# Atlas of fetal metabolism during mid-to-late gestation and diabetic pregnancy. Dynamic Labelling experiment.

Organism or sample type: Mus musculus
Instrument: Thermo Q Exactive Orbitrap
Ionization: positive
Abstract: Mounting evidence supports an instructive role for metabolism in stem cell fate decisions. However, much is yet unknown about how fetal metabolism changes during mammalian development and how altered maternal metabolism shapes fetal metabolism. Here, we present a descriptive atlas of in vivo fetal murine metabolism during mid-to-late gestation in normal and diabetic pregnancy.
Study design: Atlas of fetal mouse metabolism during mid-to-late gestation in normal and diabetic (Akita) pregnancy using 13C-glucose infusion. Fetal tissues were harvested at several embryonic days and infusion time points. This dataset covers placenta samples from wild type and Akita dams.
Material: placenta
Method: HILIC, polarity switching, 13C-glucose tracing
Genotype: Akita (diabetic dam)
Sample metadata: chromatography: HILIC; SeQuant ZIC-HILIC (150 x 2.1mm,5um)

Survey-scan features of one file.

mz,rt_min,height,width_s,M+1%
112.1084,8.80,1.5e4,41,-
252.9918,8.80,1.5e4,20,-
323.0099,8.80,1.4e4,14,-
303.0463,8.80,1.4e4,20,-
647.1143,8.80,1.4e4,23,-
281.0289,8.80,1.2e4,14,-
284.8876,8.80,1.1e4,65,-
335.0098,8.80,1.0e4,17,-
216.0655,8.80,8.1e3,137,-
329.0036,8.80,6.9e3,204,-
372.9501,8.80,5.1e3,17,-
340.8821,8.80,4.1e3,55,-
236.0719,8.86,3.4e4,134,-
487.1635,8.86,3.3e4,24,27
262.1497,8.86,2.0e4,14,-
198.0270,8.86,1.6e4,14,-
85.0287,8.86,1.4e4,30,-
265.0072,8.86,1.1e4,17,-
116.1433,8.86,1.1e4,23,-
708.2526,8.86,1.0e4,31,-
260.0519,8.86,7.1e3,14,-
112.0756,8.86,6.6e3,52,-
234.0881,8.86,5.8e3,24,-
87.0556,8.86,4.5e3,45,-
343.0386,8.86,4.3e3,14,-
401.2459,8.86,4.2e3,23,-
406.2011,8.86,3.9e3,55,-
730.2343,8.92,3.0e4,27,30
543.1299,8.92,2.2e4,24,-
286.9891,8.92,9.0e3,17,-
505.1740,8.92,8.6e3,23,-
219.1333,8.92,7.2e3,34,-
338.1430,8.92,4.2e3,24,-
536.1629,8.92,4.0e3,34,-
422.0341,8.97,7.7e4,21,13
611.0235,8.97,6.5e4,21,20
97.0286,8.97,5.0e4,14,-
426.9895,8.97,4.0e4,17,-
567.0598,8.97,2.5e4,17,-
633.0050,8.97,2.0e4,17,-
274.9708,8.97,1.8e4,21,-
590.1061,8.97,1.6e4,17,-
292.9809,8.97,1.3e4,21,-
307.0315,8.97,1.3e4,14,-
595.0614,8.97,1.2e4,17,-
730.9813,8.97,1.1e4,17,-
738.2424,8.97,1.0e4,20,-
587.0964,8.97,1.0e4,14,-
626.9973,8.97,8.5e3,14,-
605.0158,8.97,8.3e3,14,-
592.0514,8.97,7.8e3,14,-
227.0650,8.97,7.4e3,14,-
617.0435,8.97,5.9e3,14,-
752.9628,8.97,5.7e3,14,-
449.0752,9.03,4.0e4,14,-
618.0718,9.03,3.6e4,17,-
618.1964,9.03,3.5e4,20,-
102.1279,9.03,2.8e4,27,-
617.8205,9.03,2.7e4,17,66
706.0804,9.03,2.3e4,20,-
199.0319,9.03,1.9e4,17,-
705.9367,9.03,1.6e4,20,-
134.0445,9.03,1.5e4,21,-
212.1119,9.03,9.9e3,35,-
201.0979,9.03,9.3e3,14,-
618.5724,9.03,7.3e3,17,-
202.8852,9.03,6.4e3,59,-
112.1188,9.03,5.2e3,20,-
306.8696,9.03,5.1e3,58,-
617.9461,9.09,3.6e4,17,-
351.1859,9.09,3.2e4,14,-
212.1051,9.09,3.2e4,14,-
706.2231,9.09,2.4e4,20,-
706.3664,9.09,2.1e4,17,-
538.0811,9.09,1.8e4,17,-
823.5921,9.09,1.3e4,17,-
618.4466,9.09,1.2e4,17,-
617.6950,9.09,1.2e4,14,-
823.7593,9.09,1.2e4,17,-
988.1102,9.09,1.2e4,17,-
706.5098,9.09,1.0e4,14,-
987.9103,9.09,9.3e3,14,-
705.7935,9.09,8.8e3,17,-
823.9266,9.09,8.6e3,14,-
988.3112,9.09,8.6e3,17,-
160.9665,9.09,6.4e3,59,-
565.9706,9.09,4.1e3,14,-
187.1071,9.09,4.0e3,54,-
242.1573,9.09,3.8e3,52,-
408.0275,9.14,4.9e4,17,-
289.1608,9.14,2.2e4,17,-
430.0093,9.14,1.6e4,17,-
506.0044,9.14,1.5e4,17,-
145.0968,9.14,1.4e4,35,-
527.9858,9.14,1.3e4,14,-
402.0196,9.14,1.1e4,14,-
948.2112,9.14,8.5e3,14,-
442.0406,9.14,5.8e3,14,-
101.0711,9.14,4.2e3,72,-
225.0150,9.20,5.0e4,17,-
